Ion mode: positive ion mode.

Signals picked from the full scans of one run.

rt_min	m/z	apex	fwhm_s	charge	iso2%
16.32	684.585	2.5e1	5	-	-
16.33	540.517	5.4e1	8	-	-
16.33	647.565	4.2e1	3	-	-
16.33	591.515	4.1e1	3	-	-
16.33	670.590	3.9e1	3	-	-
16.33	679.621	3.9e1	5	-	-
16.33	573.476	2.2e1	5	-	-
16.33	111.527	1.6e1	9	-	-
16.33	483.429	1.4e1	5	-	-
16.34	565.515	4.6e1	11	-	-
16.34	536.487	4.3e1	4	-	-
16.34	686.604	3.6e1	4	1	-
16.34	541.505	2.6e1	3	-	-
16.34	558.452	2.1e1	7	-	-
16.34	112.521	1.2e1	5	-	-
16.35	609.567	4.6e1	3	-	-
16.35	139.994	4.4e1	6	-	-
16.35	574.487	4.2e1	3	-	-
16.35	146.982	3.9e1	15	-	-
16.35	553.515	3.7e1	4	-	-
16.35	523.479	2.4e1	5	-	-
16.35	549.484	2.4e1	6	-	-
16.35	511.461	1.5e1	4	-	-
16.35	840.648	1.2e1	4	-	-
16.35	661.587	4.4e1	5	-	-
16.35	551.498	4.1e1	13	-	-
16.35	575.495	3.2e1	4	-	-
16.35	498.467	2.8e1	7	-	-
16.36	524.476	5.2e1	4	1	-
16.36	481.431	1.1e1	5	-	-
16.36	113.017	9.5e0	4	-	-
16.37	702.633	5.5e1	5	-	-
16.37	595.562	4.3e1	5	-	-
16.37	413.257	3.6e1	5	-	-
16.37	537.490	3.5e1	6	-	-
16.37	673.593	3.5e1	3	-	-
16.37	629.543	3.1e1	5	-	-
16.37	597.575	2.5e1	6	-	-
16.37	487.341	2.0e1	7	-	-
16.37	531.418	2.0e1	6	-	-
